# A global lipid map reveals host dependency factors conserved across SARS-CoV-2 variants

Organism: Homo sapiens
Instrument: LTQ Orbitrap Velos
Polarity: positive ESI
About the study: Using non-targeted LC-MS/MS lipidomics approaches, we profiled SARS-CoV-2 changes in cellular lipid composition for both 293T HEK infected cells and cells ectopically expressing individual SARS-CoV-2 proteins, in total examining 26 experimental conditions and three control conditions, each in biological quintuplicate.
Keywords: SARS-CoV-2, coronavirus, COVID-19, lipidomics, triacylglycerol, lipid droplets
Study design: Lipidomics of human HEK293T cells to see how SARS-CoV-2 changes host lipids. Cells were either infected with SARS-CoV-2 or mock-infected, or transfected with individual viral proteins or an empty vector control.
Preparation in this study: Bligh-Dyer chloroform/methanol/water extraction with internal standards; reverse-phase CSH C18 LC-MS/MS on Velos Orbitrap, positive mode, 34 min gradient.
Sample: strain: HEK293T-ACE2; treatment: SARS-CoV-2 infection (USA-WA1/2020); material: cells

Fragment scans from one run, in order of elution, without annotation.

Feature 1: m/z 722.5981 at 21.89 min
	184.0338 / 100
	184.9879 / 27
	186.0012 / 12

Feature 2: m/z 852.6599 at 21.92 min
	183.9612 / 22
	185.0562 / 8
	186.1559 / 2
	540.4009 / 3
	546.1024 / 5
	573.7463 / 4
	587.6855 / 3
	591.4722 / 5
	596.1680 / 12
	611.6756 / 3
	626.6841 / 2
	629.5170 / 6
	672.6695 / 2
	720.5052 / 20
	721.6956 / 100
	749.5648 / 12
	793.6031 / 6
	794.6197 / 4

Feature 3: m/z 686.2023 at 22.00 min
	91.0576 / 20
	149.0454 / 45
	167.0561 / 20
	221.0853 / 41
	225.0439 / 43
	227.0406 / 15
	239.0960 / 39
	285.0107 / 24
	287.0084 / 15
	299.0630 / 26
	341.0187 / 39
	342.0189 / 23
	343.0172 / 36
	355.0711 / 55
	356.0720 / 37
	357.0690 / 56
	359.0296 / 96
	360.0301 / 62
	361.0276 / 100
	429.0906 / 24
	430.0908 / 22
	431.0887 / 52

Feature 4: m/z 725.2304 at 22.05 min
	164.0643 / 4
	183.9868 / 10
	185.1676 / 4
	300.1696 / 3
	311.3139 / 3
	361.7065 / 5
	362.4123 / 3
	364.4208 / 13
	365.4316 / 18
	386.4043 / 14
	412.3903 / 13
	429.4213 / 3
	483.2761 / 3
	544.5634 / 3
	546.7424 / 4
	570.2944 / 3
	601.6718 / 6
	626.9667 / 4
	681.5258 / 100
	682.6202 / 69
	708.0035 / 4
	723.7096 / 8

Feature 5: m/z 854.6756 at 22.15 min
	243.8295 / 17
	309.0132 / 12
	343.2542 / 21
	344.1201 / 6
	589.5422 / 4
	630.8438 / 10
	655.9042 / 18
	669.7244 / 10
	739.6144 / 21
	740.5364 / 100
	795.5652 / 47
	796.6250 / 7
	820.7676 / 10
	837.7770 / 10
	854.6747 / 26

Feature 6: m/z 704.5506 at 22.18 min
	95.0859 / 4
	97.1015 / 5
	109.1018 / 3
	111.1173 / 3
	121.1022 / 3
	135.1174 / 4
	184.0741 / 3
	266.2568 / 3
	266.2861 / 10
	267.2876 / 14
	268.2927 / 6
	313.2742 / 6
	314.2778 / 9
	315.2824 / 5
	339.2905 / 59
	340.2939 / 100
	341.2968 / 67
	364.2642 / 11
	365.2660 / 13
	366.2713 / 6
	563.5412 / 6
	686.5374 / 3

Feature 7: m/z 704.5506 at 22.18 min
	313.3124 / 2
	314.2848 / 3
	339.3407 / 19
	340.3131 / 35
	341.2884 / 23
	364.2804 / 67
	365.2706 / 100
	366.2733 / 60
	390.2971 / 6
	391.3099 / 11
	392.2835 / 12
	393.3186 / 5
	394.3513 / 3
	563.5615 / 12
	686.5732 / 40

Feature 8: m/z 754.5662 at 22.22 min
	361.2693 / 15
	362.2741 / 27
	363.2326 / 19
	392.2803 / 62
	393.2803 / 100
	394.2728 / 56
	613.5366 / 7
	735.6168 / 5
	736.5624 / 35

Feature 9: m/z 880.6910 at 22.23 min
	216.1371 / 10
	217.1805 / 34
	257.0920 / 14
	277.0249 / 19
	357.2147 / 8
	360.9218 / 20
	597.8727 / 37
	624.8537 / 29
	739.1240 / 13
	744.7582 / 48
	748.4744 / 15
	749.6381 / 33
	756.7607 / 11
	763.6196 / 10
	766.6247 / 75
	790.5223 / 22
	822.7903 / 100
	836.8616 / 56
	837.5765 / 22
	861.9510 / 75
	863.8786 / 14

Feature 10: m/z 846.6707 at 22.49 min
	184.1013 / 24
	340.2411 / 2
	504.4628 / 3
	505.2606 / 3
	578.4567 / 9
	660.6268 / 7
	661.7167 / 61
	705.7371 / 100
	787.9280 / 4
	788.7664 / 43

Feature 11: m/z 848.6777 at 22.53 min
	183.9708 / 100
	510.3978 / 2
	663.6592 / 5
	665.5731 / 7
	707.6179 / 67
	789.4978 / 16
	790.3478 / 3
	831.5514 / 3

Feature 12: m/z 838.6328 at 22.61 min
	183.9537 / 100
	526.2690 / 2
	552.4411 / 3
	654.6254 / 2
	778.4670 / 12
	779.5908 / 10

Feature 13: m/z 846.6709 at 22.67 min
	184.0538 / 5
	310.2452 / 2
	478.4805 / 3
	573.5950 / 2
	661.6803 / 100
	663.7512 / 2
	705.5783 / 33
	787.6193 / 13
	788.8215 / 3

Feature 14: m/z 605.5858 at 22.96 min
	265.2532 / 2
	299.1991 / 84
	300.2803 / 4
	341.2829 / 4
	346.2501 / 74
	346.9084 / 3
	369.3528 / 2
	569.6904 / 9
	570.5711 / 100
	588.4741 / 93

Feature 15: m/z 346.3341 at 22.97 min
	93.0743 / 4
	95.0650 / 8
	97.0596 / 6
	107.1313 / 4
	109.1335 / 4
	111.0623 / 5
	112.1114 / 4
	113.1190 / 3
	121.0195 / 16
	135.0468 / 19
	136.0462 / 5
	149.0608 / 12
	150.0318 / 4
	158.1540 / 5
	163.1947 / 4
	172.1493 / 5
	253.2318 / 9
	254.2656 / 49
	271.2896 / 16
	272.2591 / 100
	290.2514 / 6
	328.3523 / 4

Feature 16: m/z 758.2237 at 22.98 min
	91.0577 / 7
	147.0662 / 3
	149.0455 / 52
	167.0563 / 22
	221.0854 / 32
	223.0647 / 4
	225.0440 / 32
	239.0961 / 28
	281.0524 / 45
	285.0110 / 13
	295.1045 / 3
	299.0630 / 100
	326.9669 / 4
	341.0192 / 29
	344.9779 / 18
	355.0715 / 44
	359.0299 / 76
	400.9865 / 3
	415.0385 / 53
	429.0906 / 19
	475.0053 / 7
	503.1093 / 5

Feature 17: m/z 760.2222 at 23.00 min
	149.0454 / 78
	167.0562 / 34
	221.0853 / 38
	225.0440 / 39
	239.0959 / 37
	281.0524 / 40
	283.0497 / 24
	299.0630 / 100
	300.0633 / 46
	301.0606 / 62
	341.0190 / 20
	343.0168 / 21
	355.0715 / 32
	356.0721 / 20
	357.0692 / 31
	359.0299 / 62
	360.0306 / 36
	361.0277 / 53
	415.0382 / 31
	416.0391 / 24
	417.0366 / 45
	431.0882 / 17

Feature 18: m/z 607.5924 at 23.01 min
	299.2449 / 24
	300.2577 / 43
	301.2133 / 32
	343.3856 / 3
	346.3324 / 19
	347.3987 / 37
	348.3194 / 29
	495.3988 / 2
	551.3656 / 11
	571.7107 / 10
	572.5610 / 99
	589.8713 / 16
	590.5993 / 100

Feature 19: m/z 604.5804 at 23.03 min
	299.2201 / 77
	344.4169 / 2
	345.2921 / 70
	345.9034 / 2
	568.6301 / 6
	569.5628 / 81
	587.4771 / 100

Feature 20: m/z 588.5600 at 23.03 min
	225.2133 / 20
	243.2377 / 15
	271.3278 / 3
	272.3103 / 11
	290.2877 / 9
	299.2688 / 59
	300.2668 / 8
	328.3531 / 2
	345.3606 / 11
	346.3593 / 74
	568.7254 / 5
	569.6630 / 25
	570.6229 / 100

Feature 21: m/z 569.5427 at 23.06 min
	121.1196 / 3
	123.0300 / 4
	125.0942 / 3
	135.0555 / 9
	137.1270 / 6
	143.1088 / 2
	149.0325 / 6
	151.1295 / 4
	157.1299 / 5
	207.1391 / 4
	225.1161 / 53
	253.2134 / 24
	270.2163 / 6
	271.2202 / 100
	299.2661 / 14
	326.2472 / 2
	327.2849 / 19
	495.5240 / 7
	513.4023 / 2

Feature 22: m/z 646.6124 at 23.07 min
	264.2715 / 3
	282.2953 / 3
	283.2809 / 3
	289.3547 / 2
	290.1496 / 4
	339.3533 / 7
	345.4004 / 3
	346.3093 / 3
	349.4301 / 2
	364.2816 / 3
	388.4317 / 3
	424.3536 / 2
	534.4011 / 2
	548.4561 / 3
	554.6150 / 4
	572.5125 / 5
	590.6052 / 2
	616.0873 / 2
	616.7106 / 13
	628.5477 / 100
	629.5784 / 10

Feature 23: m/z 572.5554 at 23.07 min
	123.0990 / 7
	135.1042 / 15
	136.0777 / 11
	137.1099 / 7
	149.0903 / 12
	150.1392 / 8
	158.1409 / 7
	225.0681 / 43
	226.1528 / 45
	227.2267 / 15
	254.2311 / 24
	255.2760 / 18
	272.2487 / 71
	273.2545 / 100
	274.2696 / 44
	299.3339 / 11
	300.3049 / 23
	301.3159 / 14
	328.3531 / 11
	329.3477 / 12
	330.3235 / 8
	497.5274 / 6

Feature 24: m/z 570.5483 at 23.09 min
	121.0976 / 5
	123.0636 / 7
	135.0626 / 12
	137.1489 / 6
	149.0566 / 8
	151.1531 / 5
	158.1181 / 4
	163.1535 / 4
	172.1656 / 5
	207.1909 / 3
	225.1685 / 54
	226.1848 / 17
	254.2747 / 26
	255.2523 / 12
	272.2919 / 100
	273.2796 / 41
	299.2341 / 17
	300.2538 / 13
	328.2928 / 14
	329.3493 / 9
	497.5922 / 6
	570.5558 / 52

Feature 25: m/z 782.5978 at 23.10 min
	294.2697 / 3
	295.2590 / 3
	389.2930 / 25
	390.2822 / 44
	391.2830 / 30
	392.2811 / 71
	393.2492 / 100
	394.2350 / 53
	602.5245 / 5
	620.6036 / 2
	641.5222 / 20
	763.3913 / 3
	764.5707 / 32

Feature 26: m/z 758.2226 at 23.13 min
	91.0577 / 8
	147.0662 / 3
	149.0455 / 52
	167.0563 / 23
	184.0736 / 3
	221.0854 / 32
	223.0648 / 4
	225.0440 / 33
	239.0960 / 29
	281.0523 / 41
	285.0110 / 13
	299.0630 / 100
	326.9671 / 4
	341.0191 / 29
	344.9779 / 18
	355.0715 / 45
	359.0299 / 74
	400.9866 / 3
	415.0385 / 53
	429.0904 / 18
	475.0052 / 6
	503.1098 / 4

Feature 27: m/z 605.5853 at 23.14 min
	264.1681 / 5
	299.2387 / 46
	300.2727 / 69
	301.3177 / 2
	341.3495 / 9
	342.3635 / 7
	346.3486 / 38
	347.3786 / 38
	570.8727 / 12
	571.5980 / 100
	576.6777 / 2
	587.5660 / 6
	588.6141 / 23
	589.5724 / 99

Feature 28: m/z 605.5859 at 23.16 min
	267.2978 / 2
	299.3020 / 70
	345.4062 / 5
	569.7663 / 5
	570.6201 / 88
	571.2477 / 3
	588.5230 / 100

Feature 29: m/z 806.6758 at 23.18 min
	294.2920 / 4
	364.2855 / 6
	390.3254 / 3
	392.2991 / 100
	415.3245 / 61
	421.4258 / 2
	443.3422 / 3
	665.5853 / 21
	788.6299 / 16

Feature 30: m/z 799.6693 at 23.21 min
	183.9761 / 100
	658.5551 / 14
	781.6960 / 19
